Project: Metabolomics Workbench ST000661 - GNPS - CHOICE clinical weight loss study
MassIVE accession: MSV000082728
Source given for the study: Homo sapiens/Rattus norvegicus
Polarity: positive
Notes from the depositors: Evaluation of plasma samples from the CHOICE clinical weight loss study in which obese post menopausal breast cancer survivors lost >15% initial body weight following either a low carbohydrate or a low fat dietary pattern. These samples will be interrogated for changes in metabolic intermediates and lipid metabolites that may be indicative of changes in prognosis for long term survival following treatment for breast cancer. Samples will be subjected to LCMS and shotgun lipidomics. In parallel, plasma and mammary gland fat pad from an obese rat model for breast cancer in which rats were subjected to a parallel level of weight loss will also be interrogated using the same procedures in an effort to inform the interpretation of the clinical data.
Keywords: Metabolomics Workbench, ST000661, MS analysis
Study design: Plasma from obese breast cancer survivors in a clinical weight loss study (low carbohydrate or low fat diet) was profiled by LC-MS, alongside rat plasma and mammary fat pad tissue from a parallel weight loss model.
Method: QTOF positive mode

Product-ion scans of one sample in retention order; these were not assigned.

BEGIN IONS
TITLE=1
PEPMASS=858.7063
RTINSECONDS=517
858.6973 999
855.9424 19
855.8326 19
850.7047 14
850.6906 28
799.5488 19
799.5231 29
798.4440 13
793.5495 26
775.5444 12
770.6155 13
763.5102 41
696.6843 161
678.6761 98
675.5491 15
675.5250 22
577.5319 16
561.4836 18
547.4691 18
264.2679 14
195.0359 37
184.0745 124
END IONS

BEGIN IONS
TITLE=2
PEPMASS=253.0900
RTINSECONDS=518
253.0883 88
195.0358 999
134.9784 55
116.9685 747
114.9534 36
59.0641 419
END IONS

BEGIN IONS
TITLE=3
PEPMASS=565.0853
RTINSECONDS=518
565.0805 70
371.0543 999
353.0441 31
329.0073 160
310.9966 51
268.9498 35
195.0361 268
END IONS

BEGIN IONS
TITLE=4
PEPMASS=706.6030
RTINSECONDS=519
706.6060 999
704.1874 14
689.5762 88
688.6497 27
671.5824 20
629.5433 58
601.5186 141
573.4905 18
506.4872 23
409.3326 93
407.3152 161
385.3514 96
369.3439 44
367.3865 10
367.3436 100
338.2456 14
257.2203 16
203.1829 7
184.0847 10
184.0707 12
59.0693 6
59.0629 10
END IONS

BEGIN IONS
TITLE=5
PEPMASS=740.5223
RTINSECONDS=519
722.5201 174
658.6152 83
599.5428 79
495.4417 36
467.4078 262
467.3727 175
369.3480 93
361.2749 456
282.3063 81
282.2795 999
121.1017 53
END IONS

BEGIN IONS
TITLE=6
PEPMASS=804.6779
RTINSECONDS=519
804.6850 999
802.1467 17
786.6840 28
786.6544 48
761.6312 11
745.4792 82
744.6400 66
744.6115 67
702.5685 27
621.4784 69
605.5512 22
599.4962 39
505.3879 25
489.3239 18
489.2225 13
474.3355 44
375.1842 35
313.2740 11
237.0448 12
221.0461 13
184.0728 141
100.1149 12
END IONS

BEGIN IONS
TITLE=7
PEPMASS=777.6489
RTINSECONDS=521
777.6530 999
775.1728 21
759.6515 10
727.5604 260
692.6444 24
658.6122 9
636.5348 37
592.5730 18
383.3813 11
359.2577 10
359.2235 108
184.0686 21
59.0721 9
59.0647 66
END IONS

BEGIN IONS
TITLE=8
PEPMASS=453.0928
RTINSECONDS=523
453.0917 221
259.0666 999
258.2541 125
217.0163 533
195.0365 36
END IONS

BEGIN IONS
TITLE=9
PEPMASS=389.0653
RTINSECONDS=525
389.0658 60
371.0552 189
195.0365 999
134.9792 45
116.9685 309
END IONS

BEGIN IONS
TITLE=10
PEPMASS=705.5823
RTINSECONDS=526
705.5762 999
703.2585 8
687.5848 61
605.5235 15
579.3578 133
453.2245 53
371.3586 24
370.3574 17
369.3509 269
337.2402 17
337.2220 17
336.2132 37
327.0808 33
319.2358 22
301.2123 16
243.2145 14
161.1317 12
81.0684 8
END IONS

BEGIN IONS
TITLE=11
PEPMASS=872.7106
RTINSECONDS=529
869.9608 41
855.7460 243
854.7264 40
837.7346 39
687.6291 37
616.5051 142
615.4955 51
601.5178 160
599.5049 602
590.4868 78
589.4804 35
578.5220 66
577.5227 78
575.5038 999
573.4860 146
184.0732 434
END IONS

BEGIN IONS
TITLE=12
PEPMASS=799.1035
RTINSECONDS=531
799.1039 157
781.0840 48
605.0757 368
587.0541 145
411.0459 999
217.0170 501
END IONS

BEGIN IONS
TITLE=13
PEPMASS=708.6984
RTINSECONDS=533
708.7000 999
691.5841 7
650.6463 10
632.6710 9
632.6387 39
603.5324 29
575.5103 25
547.4744 22
519.4339 7
491.4150 15
463.3675 5
435.3474 24
411.3480 36
409.3315 56
264.2696 16
59.0644 149
END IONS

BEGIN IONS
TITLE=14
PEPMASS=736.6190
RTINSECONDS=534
736.6130 717
719.5834 128
719.5096 128
701.5782 419
683.5642 219
431.3115 33
431.2820 313
383.3643 999
369.3512 46
368.1932 138
319.2281 71
201.1634 45
194.9947 45
184.0706 81
178.9995 121
147.1263 39
END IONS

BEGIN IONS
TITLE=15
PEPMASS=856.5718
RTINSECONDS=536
856.5721 999
839.6393 14
797.5222 9
797.4987 13
791.5658 31
791.5455 34
773.5381 31
768.4935 13
761.5220 46
761.5059 30
733.0165 9
673.5189 25
599.5093 35
195.0378 16
184.0742 116
END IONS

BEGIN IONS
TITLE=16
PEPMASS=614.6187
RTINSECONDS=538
614.6187 693
612.5816 35
579.5803 51
579.5353 328
579.3860 439
563.3391 300
415.2502 86
309.0853 49
281.0164 323
278.2119 70
277.2246 187
264.2700 999
252.9896 112
180.1521 113
135.1166 49
133.0821 81
END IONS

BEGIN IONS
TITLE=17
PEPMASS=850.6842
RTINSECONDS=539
850.6880 839
815.6700 130
799.6348 48
763.4650 42
656.6470 164
605.5461 69
578.5210 33
577.5187 999
576.5035 58
553.5150 66
551.5015 355
184.0731 33
END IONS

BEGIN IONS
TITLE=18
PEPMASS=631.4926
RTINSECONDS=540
631.4930 999
613.5172 21
437.1901 26
293.2120 189
275.2018 7
265.2433 33
195.1378 6
195.0375 6
167.1050 9
END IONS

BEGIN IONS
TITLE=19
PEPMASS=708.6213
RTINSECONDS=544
708.6262 999
603.5513 82
603.5281 73
549.4749 35
523.4727 68
435.3551 62
411.3487 135
407.3417 105
387.3659 58
369.3534 499
311.2181 39
305.2492 97
287.2713 25
257.2245 54
243.2203 23
233.2253 57
203.1810 53
END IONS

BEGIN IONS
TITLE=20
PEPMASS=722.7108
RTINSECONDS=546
722.7105 999
720.4240 31
705.5049 15
704.7089 10
704.6340 10
687.6201 5
646.6624 17
646.6464 10
575.5209 9
575.4980 23
463.3882 27
449.3642 24
449.3553 36
435.3493 8
425.3719 15
425.3590 41
369.3466 79
263.2367 13
147.1208 9
135.1139 7
59.0842 7
59.0641 98
END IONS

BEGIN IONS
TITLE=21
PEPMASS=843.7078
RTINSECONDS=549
843.7133 999
841.0591 11
840.9130 22
825.6838 12
825.6052 31
825.5811 51
825.5562 10
783.5815 6
783.4512 6
755.5098 6
615.4966 129
589.4841 103
587.4699 131
561.4507 104
549.4874 160
539.5229 8
538.5151 12
277.2158 83
185.0775 8
184.0743 94
151.1129 11
149.1315 8
END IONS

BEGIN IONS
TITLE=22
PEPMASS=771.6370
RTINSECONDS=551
771.6304 999
769.1873 13
713.6246 11
713.6049 11
713.5685 97
712.5711 19
711.5684 263
709.3370 29
706.4692 41
706.4452 10
656.6172 9
524.4894 14
515.4092 25
497.4477 11
496.4489 19
385.2297 9
369.3533 28
343.2258 12
343.2096 16
325.2094 40
69.0460 10
59.0653 17
END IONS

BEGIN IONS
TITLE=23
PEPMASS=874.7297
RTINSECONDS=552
857.7572 158
839.7524 32
603.5333 96
601.5183 996
600.5050 34
577.5163 947
576.5051 71
575.5032 999
184.0730 122
END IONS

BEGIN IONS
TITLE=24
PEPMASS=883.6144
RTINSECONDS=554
883.6101 999
869.7275 148
823.5284 30
775.5579 29
689.5677 80
613.4751 42
600.4961 29
575.4955 58
195.0357 918
184.0734 38
116.9696 56
END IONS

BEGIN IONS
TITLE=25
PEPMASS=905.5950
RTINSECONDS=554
905.5969 379
711.5683 999
606.5404 40
217.0187 58
END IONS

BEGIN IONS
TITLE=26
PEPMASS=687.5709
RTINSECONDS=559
687.5661 999
385.3777 9
384.3688 13
369.3520 293
319.2263 106
301.2149 20
161.1329 11
END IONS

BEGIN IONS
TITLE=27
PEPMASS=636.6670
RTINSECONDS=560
636.6665 999
634.6199 11
618.6494 328
601.5988 16
601.5187 72
368.3926 29
339.2925 28
337.2765 56
286.3132 62
268.3004 229
184.0727 15
71.0883 13
END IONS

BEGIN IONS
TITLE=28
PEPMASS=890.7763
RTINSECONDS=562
890.7731 999
873.7973 11
873.7467 79
855.7439 190
837.7318 12
617.5087 85
616.5029 55
603.5299 70
602.5262 14
601.5230 19
599.5021 35
593.5085 53
592.5015 51
591.5067 114
590.4835 35
589.4880 18
579.5294 13
577.5176 106
576.5121 26
575.5006 34
573.4949 34
261.2221 24
END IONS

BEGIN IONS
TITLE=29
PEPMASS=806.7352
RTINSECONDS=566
806.7339 999
804.0216 18
793.6219 55
788.6892 42
788.6575 27
771.6534 48
748.6244 18
747.4921 41
746.6438 47
743.4741 18
728.6110 29
721.4835 46
623.5135 32
577.5125 65
561.4916 51
547.4911 15
533.4661 20
507.4474 19
502.4966 182
367.3419 12
264.2689 204
184.0728 307
END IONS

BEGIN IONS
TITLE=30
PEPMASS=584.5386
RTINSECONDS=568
584.5414 999
429.3761 139
165.0922 660
156.1747 201
END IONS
